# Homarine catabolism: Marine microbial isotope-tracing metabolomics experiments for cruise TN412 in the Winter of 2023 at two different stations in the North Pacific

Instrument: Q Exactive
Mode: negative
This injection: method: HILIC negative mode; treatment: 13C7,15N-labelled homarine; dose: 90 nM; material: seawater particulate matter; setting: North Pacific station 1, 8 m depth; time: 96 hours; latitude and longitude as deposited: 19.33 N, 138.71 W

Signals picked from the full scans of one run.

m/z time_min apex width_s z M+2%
195.067 6.32 4.3e4 5 - -
149.046 6.33 2.7e5 32 - -
61.017 6.33 2.2e5 10 - -
123.067 6.33 1.6e5 16 - -
117.020 6.33 1.2e5 23 - -
113.035 6.33 1.0e5 10 - -
134.059 6.33 9.0e4 34 - -
166.062 6.33 8.4e4 17 - -
61.004 6.33 7.9e4 9 - -
137.071 6.33 7.3e4 5 - -
176.057 6.33 6.9e4 44 - -
131.061 6.33 6.2e4 15 - -
112.051 6.33 6.1e4 8 - -
199.170 6.33 5.6e4 22 - -
93.020 6.33 4.9e4 5 - -
252.100 6.33 4.6e4 14 - -
96.056 6.35 4.1e5 18 - -
121.040 6.35 3.3e5 31 - -
172.007 6.35 1.1e5 14 - -
143.035 6.35 8.1e4 17 - -
134.054 6.35 7.5e4 6 - -
123.019 6.35 7.4e4 24 - -
115.050 6.35 7.1e4 11 - -
139.062 6.35 7.0e4 29 - -
114.935 6.35 6.2e4 27 - -
175.098 6.35 6.1e4 11 - -
187.098 6.35 6.1e4 26 - -
181.051 6.35 5.7e4 11 - -
160.087 6.35 5.6e4 14 - -
240.089 6.35 5.5e4 12 - -
199.062 6.35 5.4e4 21 - -
192.089 6.35 5.0e4 15 - -
99.055 6.35 4.4e4 19 - -
269.116 6.35 4.3e4 11 - -
181.073 6.35 4.3e4 7 - -
87.008 6.35 4.2e4 15 - -
144.060 6.36 2.3e5 20 - -
251.105 6.36 4.4e4 14 - -
169.051 6.39 8.7e4 23 - -
119.024 6.41 1.6e5 49 - -
156.056 6.41 1.4e5 24 - -
115.029 6.41 1.1e5 11 - -
158.035 6.41 6.6e4 40 - -
151.051 6.41 5.8e4 26 - -
258.146 6.41 5.5e4 15 - -
61.017 6.42 1.3e5 17 - -
196.062 6.42 1.1e5 10 - -
93.033 6.44 2.8e5 84 - -
162.078 6.44 2.5e5 31 - -
141.001 6.44 1.2e5 331 - -
230.105 6.44 9.1e4 17 - -
237.089 6.44 7.7e4 68 - -
215.105 6.44 5.8e4 12 - -
119.043 6.44 5.3e4 5 - -
176.046 6.44 4.8e4 8 - -
179.093 6.44 4.8e4 10 - -
185.046 6.44 4.5e4 14 - -
151.070 6.44 4.3e4 24 - -
120.043 6.44 4.3e4 9 - -
188.083 6.44 4.1e4 10 - -
94.029 6.46 1.3e5 43 - -
143.057 6.46 8.1e4 19 - -
179.057 6.46 7.8e4 28 - -
66.017 6.46 7.5e4 30 - -
61.027 6.46 7.2e4 23 - -
157.012 6.46 4.8e4 8 - -
226.110 6.46 4.4e4 27 - -
180.077 6.47 7.9e4 16 - -
73.016 6.47 5.3e4 14 - -
184.007 6.47 5.0e4 38 - -
112.039 6.47 4.8e4 53 - -
135.067 6.49 2.6e5 34 - -
119.060 6.49 2.4e5 21 - -
125.035 6.49 1.5e5 24 - -
182.047 6.49 6.8e4 25 - -
119.048 6.49 5.8e4 32 - -
134.046 6.49 5.3e4 33 - -
115.014 6.49 5.0e4 6 - -
111.019 6.50 4.3e5 27 - -
108.019 6.50 2.5e5 21 - -
76.987 6.50 2.1e5 7 - -
98.035 6.50 1.2e5 17 - -
79.029 6.50 1.1e5 8 - -
229.084 6.50 6.7e4 39 - -
107.060 6.50 5.9e4 37 - -
85.040 6.50 5.9e4 35 - -
99.067 6.50 5.0e4 22 - -
123.030 6.50 5.0e4 16 - -
243.062 6.53 1.1e5 9 - -
238.128 6.53 6.4e4 45 - -
85.028 6.55 1.8e5 237 - -
306.058 6.55 7.7e4 17 - -
112.016 6.55 5.4e4 19 - -
61.027 6.56 5.5e4 5 - -
149.054 6.58 5.7e4 44 - -
159.030 6.58 5.7e4 10 - -
212.017 6.58 5.1e4 54 - -
72.992 6.59 6.1e4 40 - -
110.024 6.59 5.9e4 69 - -
199.170 6.59 4.3e4 16 - -
207.066 6.61 1.0e5 16 - -
187.108 6.61 4.7e4 17 - -
61.004 6.63 5.1e4 10 - -
122.054 6.63 4.8e4 4 - -
337.906 6.63 4.7e4 24 - -
251.079 6.64 6.3e4 18 - -
93.019 6.66 4.1e4 7 - -
124.059 6.66 4.1e4 14 - -
244.131 6.70 6.7e4 38 - -
73.016 6.70 5.3e4 16 - -
211.278 6.72 4.8e4 8 - -
76.987 6.73 2.9e5 4 - -
113.035 6.73 9.6e4 22 - -
255.100 6.73 7.0e4 19 - -
137.054 6.73 6.9e4 16 - -
158.055 6.73 6.7e4 5 - -
147.056 6.73 5.9e4 5 - -
215.094 6.73 5.9e4 17 - -
197.083 6.73 5.7e4 13 - -
164.057 6.73 4.8e4 15 - -
141.066 6.73 4.7e4 9 - -
112.051 6.73 4.6e4 36 - -
293.176 6.75 5.1e4 17 - -
122.054 6.76 6.3e4 6 - -
165.074 6.76 4.8e4 15 - -
283.630 6.76 4.5e4 27 - -
226.074 6.79 4.2e4 18 - -
164.071 6.81 4.1e5 17 - -
61.027 6.82 6.8e4 17 - -
176.057 6.85 5.3e4 20 - -
171.138 6.87 4.5e4 33 - -
229.084 6.89 4.8e4 10 - -
172.121 6.89 4.2e4 9 - -
61.017 6.90 1.0e5 9 - -
206.046 6.92 6.2e4 103 - -
85.040 6.92 4.4e4 16 - -
215.010 6.93 4.8e4 13 - -
178.073 6.93 4.2e4 17 - -
212.132 6.95 4.7e4 42 - -
76.987 6.96 3.9e5 4 - -
214.082 6.96 1.5e5 21 - -
151.051 6.96 5.8e4 39 - -
76.003 6.96 5.6e4 20 - -
134.046 6.96 4.8e4 7 - -
123.030 6.96 4.1e4 5 - -
157.012 6.99 4.8e4 11 - -
146.054 7.01 9.2e4 14 - -
224.094 7.01 5.9e4 25 - -
103.029 7.01 5.5e4 22 - -
182.047 7.01 4.6e4 8 - -
72.992 7.02 5.8e4 25 - -
172.051 7.02 5.7e4 35 - -
125.071 7.02 5.3e4 43 - -
180.077 7.02 4.8e4 18 - -
124.059 7.02 4.4e4 21 - -
61.017 7.04 2.2e5 7 - -
99.055 7.04 4.5e4 10 - -
92.025 7.05 3.6e5 7 - -
180.958 7.07 4.8e4 15 - -
94.004 7.07 4.8e4 50 - -
110.071 7.07 4.5e4 25 - -
148.070 7.07 4.4e4 10 - -
122.035 7.08 4.6e5 25 - -
213.089 7.08 1.3e5 17 - -
100.039 7.08 1.1e5 31 - -
98.035 7.08 1.1e5 7 - -
115.029 7.08 9.8e4 13 - -
94.040 7.08 9.7e4 20 - -
211.074 7.08 8.9e4 16 - -
227.105 7.08 6.2e4 51 - -
115.050 7.08 6.0e4 30 - -
170.047 7.08 5.6e4 21 - -
229.084 7.08 5.6e4 12 - -
189.089 7.08 5.0e4 17 - -
160.087 7.08 4.9e4 10 - -
158.055 7.08 4.7e4 17 - -
131.044 7.08 4.2e4 20 - -
164.057 7.08 4.2e4 15 - -
134.054 7.10 4.5e4 13 - -
187.098 7.10 4.4e4 27 - -
197.083 7.10 4.4e4 6 - -
79.956 7.15 1.1e5 19 - -
242.105 7.16 4.8e4 69 - -
61.002 7.18 1.3e5 6 - -
240.089 7.18 4.4e4 11 - -
154.061 7.18 4.2e4 6 - -
146.965 7.19 4.7e4 39 - -
83.043 7.19 4.6e4 9 - -
61.036 7.21 7.2e4 27 - -
95.975 7.21 4.9e4 20 - -
146.046 7.22 6.5e4 25 - -
255.100 7.22 5.1e4 7 - -
147.056 7.22 4.9e4 15 - -
199.062 7.22 4.8e4 9 - -
306.069 7.22 4.7e4 18 - -
172.070 7.24 6.2e4 5 - -
112.051 7.24 5.6e4 12 - -
96.044 7.24 5.0e4 6 - -
132.019 7.24 4.8e4 15 - -
80.024 7.24 4.1e4 13 - -
135.030 7.28 2.1e5 21 - -
73.016 7.28 4.3e4 17 - -
151.039 7.31 5.7e4 59 - -
214.081 7.33 1.7e5 390 - -
80.916 7.33 4.8e4 28 - -
211.074 7.33 4.4e4 12 - -
61.027 7.36 8.2e4 33 - -
108.044 7.36 4.5e4 16 - -
215.094 7.38 4.8e4 9 - -
141.066 7.38 4.7e4 26 - -
337.906 7.38 4.6e4 36 - -
224.094 7.38 4.4e4 7 - -
61.001 7.39 3.6e5 8 - -
212.017 7.39 4.8e4 49 - -
212.876 7.39 4.3e4 10 - -
283.630 7.41 4.7e4 83 - -
199.170 7.41 4.4e4 31 - -
201.089 7.42 4.6e4 6 - -
164.065 7.45 4.2e4 12 - -
239.140 7.47 5.6e4 14 - -
226.929 7.47 4.4e4 17 - -
180.958 7.47 4.2e4 13 - -
61.027 7.48 8.4e4 26 - -
203.104 7.48 4.8e4 38 - -
146.024 7.50 5.4e4 59 - -
215.010 7.50 4.6e4 18 - -
87.008 7.53 6.2e4 79 - -
199.073 7.54 6.1e4 7 - -
172.051 7.54 5.5e4 15 - -
158.035 7.54 5.4e4 7 - -
218.105 7.54 5.0e4 10 - -
81.045 7.56 4.4e5 51 - -
147.030 7.56 5.9e4 26 - -
119.035 7.56 5.1e4 20 - -
149.054 7.56 4.9e4 24 - -
166.062 7.59 8.4e4 8 - -
180.077 7.59 4.5e4 16 - -
157.011 7.59 4.4e4 11 - -
134.059 7.59 4.4e4 19 - -
96.044 7.59 4.3e4 7 - -
199.062 7.59 4.2e4 23 - -
213.074 7.63 1.8e5 9 - -
61.001 7.63 1.8e5 4 - -
121.059 7.63 6.9e4 26 - -
122.054 7.63 4.6e4 14 - -
154.061 7.63 4.6e4 20 - -
114.935 7.63 4.5e4 31 - -
141.066 7.63 4.3e4 8 - -
176.057 7.65 5.3e4 20 - -
91.021 7.67 1.8e5 104 - -
211.074 7.67 7.3e4 20 - -
205.073 7.67 5.8e4 22 - -
237.089 7.67 5.8e4 35 - -
131.083 7.67 5.1e4 17 - -
185.046 7.67 4.6e4 8 - -
224.094 7.68 5.3e4 24 - -
217.084 7.70 5.2e4 16 - -
255.100 7.71 5.1e4 22 - -
146.965 7.71 4.8e4 27 - -
159.030 7.71 4.3e4 11 - -
132.039 7.71 4.1e4 13 - -
84.019 7.73 1.2e5 13 - -
215.093 7.73 5.8e4 7 - -
93.028 7.73 5.3e4 6 - -
112.039 7.73 5.1e4 46 - -
229.085 7.73 5.0e4 17 - -
137.071 7.73 4.4e4 15 - -
61.036 7.76 7.2e4 20 - -
80.916 7.76 5.6e4 34 - -
117.019 7.77 6.0e4 28 - -
218.105 7.77 5.8e4 16 - -
154.947 7.77 4.7e4 12 - -
125.071 7.77 4.5e4 10 - -
168.049 7.79 1.1e5 118 - -
227.105 7.79 4.4e4 15 - -
76.987 7.80 2.6e5 8 - -
180.958 7.80 5.0e4 33 - -
139.062 7.80 4.8e4 27 - -
96.044 7.80 4.6e4 9 - -
61.027 7.82 7.3e4 23 - -
86.024 7.87 2.6e5 51 - -
61.002 7.87 1.8e5 7 - -
205.073 7.90 4.8e4 29 - -
134.960 7.90 4.5e4 12 - -
172.070 7.96 6.0e4 3 - -
184.007 7.96 5.5e4 72 - -
227.105 7.96 5.3e4 5 - -
149.082 7.96 5.3e4 15 - -
61.017 7.97 1.1e5 6 - -
230.105 7.97 6.6e4 31 - -
200.057 7.97 4.9e4 8 - -
93.028 7.97 4.2e4 6 - -
239.140 7.99 6.4e4 70 - -
122.071 8.00 7.7e4 45 - -
137.046 8.00 7.1e4 20 - -
158.035 8.00 6.3e4 19 - -
199.062 8.00 4.8e4 9 - -
293.176 8.00 4.3e4 19 - -
132.983 8.02 1.2e5 27 - -
117.020 8.02 7.5e4 12 - -
108.044 8.02 4.7e4 23 - -
134.981 8.02 4.3e4 16 - -
201.089 8.04 5.3e4 44 - -
241.085 8.04 4.7e4 20 - -
229.084 8.04 4.4e4 22 - -
129.045 8.04 4.2e4 6 - -
89.013 8.05 1.5e5 49 - -
148.112 8.05 6.0e4 19 - -
156.056 8.07 1.1e5 25 - -
76.990 8.07 9.4e4 27 - -
187.073 8.07 4.9e4 38 - -
212.018 8.07 4.5e4 22 - -
169.098 8.08 1.7e5 129 - -
116.071 8.08 1.2e5 12 - -
178.072 8.10 1.0e5 12 - -
182.047 8.11 4.7e4 5 - -
146.035 8.14 1.2e5 40 - -
143.035 8.14 7.3e4 15 - -
172.070 8.14 5.6e4 22 - -
130.086 8.16 2.2e5 16 - -
125.071 8.16 4.6e4 8 - -
164.057 8.17 4.6e4 15 - -
61.017 8.19 9.0e4 11 - -
159.077 8.19 4.3e4 6 - -
61.027 8.22 7.9e4 37 - -
266.090 8.23 6.3e4 18 - -
119.035 8.23 5.5e4 16 - -
132.019 8.28 6.0e4 17 - -
215.093 8.28 5.7e4 21 - -
117.020 8.28 5.6e4 8 - -
148.043 8.29 1.2e5 15 - -
61.036 8.29 7.5e4 57 - -
76.987 8.32 2.5e5 8 - -
162.041 8.34 1.3e5 15 - -
94.004 8.34 6.2e4 52 - -
134.048 8.36 1.6e5 10 - -
157.011 8.36 4.4e4 10 - -
87.044 8.39 3.1e5 323 - -
93.033 8.40 2.6e5 86 - -
129.032 8.40 9.1e4 17 - -
155.036 8.40 7.8e4 31 - -
138.019 8.40 7.2e4 31 - -
110.024 8.40 6.3e4 23 - -
171.138 8.42 4.6e4 6 - -
267.074 8.43 1.8e5 14 - -
159.030 8.43 6.5e4 20 - -
126.986 8.45 7.1e4 18 - -
111.055 8.46 3.2e5 16 - -
108.056 8.46 1.9e5 13 - -
104.024 8.46 1.2e5 9 - -
135.030 8.46 1.1e5 22 - -
191.057 8.46 7.4e4 11 - -
193.073 8.46 6.7e4 91 - -
160.070 8.46 4.7e4 12 - -
224.094 8.46 4.1e4 9 - -
61.003 8.49 1.0e5 20 - -
141.001 8.51 1.0e5 36 - -
180.077 8.51 4.8e4 56 - -
112.039 8.51 4.6e4 6 - -
79.956 8.52 7.5e4 22 - -
125.994 8.52 6.7e4 21 - -
106.980 8.52 4.5e4 9 - -
139.016 8.54 4.0e5 13 - -
109.005 8.54 1.2e5 12 - -
255.100 8.54 4.5e4 48 - -
61.001 8.55 3.6e5 28 - -
86.024 8.55 2.5e5 70 - -
150.030 8.55 8.4e4 11 - -
185.046 8.55 4.5e4 9 - -
203.082 8.57 9.8e4 14 - -
212.132 8.57 5.2e4 81 - -
129.055 8.57 4.8e4 18 - -
159.077 8.58 4.8e4 28 - -
158.035 8.60 4.4e4 23 - -
96.056 8.63 2.3e5 28 - -
107.037 8.63 9.2e4 17 - -
137.046 8.63 7.8e4 10 - -
211.074 8.63 7.4e4 18 - -
147.030 8.63 6.6e4 28 - -
241.085 8.63 6.6e4 16 - -
187.073 8.63 5.6e4 22 - -
99.055 8.63 5.2e4 24 - -
172.051 8.63 4.2e4 24 - -
149.083 8.63 4.2e4 12 - -
165.078 8.65 1.1e5 10 - -
61.027 8.65 6.8e4 9 - -
143.035 8.66 6.2e4 21 - -
170.047 8.66 5.3e4 10 - -
151.051 8.66 5.3e4 42 - -
218.105 8.66 5.0e4 27 - -
205.073 8.68 5.3e4 26 - -
172.957 8.69 1.4e5 54 - -
200.057 8.69 6.7e4 63 - -
93.045 8.69 5.8e4 71 - -
337.906 8.69 4.9e4 43 - -
164.057 8.69 4.5e4 10 - -
61.004 8.71 7.7e4 21 - -
140.965 8.72 1.4e5 58 - -
61.027 8.72 6.8e4 4 - -
155.001 8.72 4.7e4 6 - -
